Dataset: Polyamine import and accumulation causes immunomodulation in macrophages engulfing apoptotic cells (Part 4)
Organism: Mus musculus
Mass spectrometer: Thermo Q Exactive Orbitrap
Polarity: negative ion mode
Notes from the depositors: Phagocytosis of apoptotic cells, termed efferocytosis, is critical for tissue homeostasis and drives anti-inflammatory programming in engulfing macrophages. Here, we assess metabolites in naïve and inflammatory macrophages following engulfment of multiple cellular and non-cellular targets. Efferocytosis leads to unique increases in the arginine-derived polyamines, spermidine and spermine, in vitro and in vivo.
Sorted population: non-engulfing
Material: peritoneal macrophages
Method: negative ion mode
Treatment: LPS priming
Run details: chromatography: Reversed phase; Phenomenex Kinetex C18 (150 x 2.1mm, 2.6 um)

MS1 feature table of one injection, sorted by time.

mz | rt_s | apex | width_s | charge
182.967 | 57 | 1.6e4 | 7 | -
344.957 | 57 | 1.5e4 | 6 | -
318.980 | 57 | 1.4e4 | 4 | -
440.914 | 57 | 1.2e4 | 4 | -
626.910 | 57 | 1.1e4 | 3 | -
248.960 | 57 | 1.6e5 | 20 | -
370.956 | 57 | 5.5e4 | 11 | -
542.892 | 57 | 1.8e4 | 8 | -
198.931 | 57 | 1.2e4 | 33 | -
402.938 | 57 | 1.1e4 | 3 | -
104.952 | 58 | 1.4e5 | 12 | -
368.940 | 58 | 1.0e5 | 11 | -
128.979 | 58 | 6.1e4 | 19 | -
234.923 | 58 | 5.5e4 | 18 | -
504.915 | 58 | 3.8e4 | 8 | -
336.929 | 58 | 3.6e4 | 9 | -
408.933 | 58 | 3.5e4 | 10 | -
476.920 | 58 | 2.6e4 | 7 | -
438.943 | 58 | 2.3e4 | 12 | -
460.888 | 58 | 1.9e4 | 13 | -
572.902 | 58 | 1.8e4 | 7 | -
370.898 | 58 | 1.7e4 | 10 | -
294.936 | 58 | 1.4e4 | 7 | -
229.018 | 58 | 8.5e4 | 5 | -
422.912 | 58 | 4.6e4 | 12 | -
356.940 | 58 | 4.0e4 | 15 | -
252.947 | 58 | 2.9e4 | 11 | -
129.974 | 58 | 2.3e4 | 18 | -
412.883 | 58 | 2.1e4 | 10 | -
384.935 | 58 | 2.0e4 | 15 | -
426.899 | 58 | 2.0e4 | 11 | -
224.952 | 58 | 1.6e4 | 12 | -
168.951 | 58 | 1.5e4 | 19 | -
530.892 | 58 | 1.3e4 | 8 | -
270.900 | 58 | 1.2e4 | 6 | -
300.953 | 59 | 1.2e5 | 14 | -
274.916 | 59 | 1.8e4 | 13 | -
187.991 | 59 | 1.8e4 | 14 | -
238.988 | 59 | 1.7e4 | 4 | -
424.928 | 59 | 1.4e4 | 10 | -
404.916 | 59 | 1.3e4 | 2 | -
254.944 | 59 | 1.1e4 | 6 | -
332.922 | 59 | 1.1e4 | 7 | -
302.968 | 59 | 1.6e5 | 12 | -
278.924 | 59 | 3.0e4 | 11 | -
304.927 | 59 | 2.1e4 | 11 | -
290.924 | 59 | 2.1e4 | 15 | -
406.917 | 59 | 1.6e4 | 10 | -
474.904 | 59 | 1.4e4 | 7 | -
610.879 | 59 | 1.4e4 | 8 | -
372.914 | 59 | 1.0e4 | 8 | -
220.965 | 59 | 1.5e5 | 18 | -
272.958 | 59 | 4.4e4 | 14 | -
246.960 | 59 | 3.9e4 | 18 | -
204.970 | 59 | 3.5e4 | 37 | -
170.943 | 59 | 2.5e4 | 11 | -
286.937 | 60 | 1.6e5 | 18 | -
288.953 | 60 | 1.2e5 | 16 | -
208.920 | 60 | 7.9e4 | 17 | -
254.926 | 60 | 7.8e4 | 16 | -
326.930 | 60 | 6.3e4 | 17 | -
340.945 | 60 | 4.3e4 | 13 | -
322.913 | 60 | 3.9e4 | 9 | -
394.917 | 60 | 3.9e4 | 14 | -
112.980 | 60 | 3.8e4 | 21 | -
344.895 | 60 | 3.7e4 | 12 | -
238.931 | 60 | 3.3e4 | 10 | -
292.940 | 60 | 2.7e4 | 11 | -
145.051 | 60 | 1.9e4 | 35 | -
244.897 | 60 | 1.7e4 | 12 | -
116.933 | 60 | 1.7e4 | 3 | -
306.919 | 60 | 1.7e4 | 11 | -
244.971 | 60 | 1.5e4 | 22 | -
342.903 | 60 | 1.4e4 | 16 | -
360.927 | 60 | 1.4e4 | 9 | -
304.964 | 60 | 1.4e4 | 6 | -
338.929 | 60 | 1.4e4 | 15 | -
137.046 | 60 | 1.3e4 | 15 | -
480.870 | 60 | 1.3e4 | 6 | -
384.888 | 60 | 1.2e4 | 11 | -
140.979 | 60 | 1.0e4 | 3 | -
354.924 | 60 | 8.9e4 | 15 | -
276.908 | 60 | 5.3e4 | 14 | -
232.944 | 60 | 3.8e4 | 21 | -
302.911 | 60 | 3.0e4 | 15 | -
490.899 | 60 | 2.5e4 | 10 | -
392.901 | 60 | 2.4e4 | 17 | -
358.911 | 60 | 2.4e4 | 11 | -
206.928 | 60 | 2.2e4 | 24 | -
100.963 | 60 | 2.0e4 | 19 | -
438.886 | 60 | 1.6e4 | 10 | -
240.928 | 60 | 1.3e4 | 5 | -
314.885 | 60 | 1.2e4 | 3 | -
346.892 | 60 | 1.1e4 | 4 | -
108.005 | 60 | 1.0e4 | 2 | -
462.904 | 61 | 2.4e4 | 10 | -
236.939 | 61 | 1.8e4 | 15 | -
316.901 | 61 | 1.7e4 | 11 | -
346.911 | 61 | 1.4e4 | 10 | -
210.936 | 61 | 2.3e4 | 15 | -
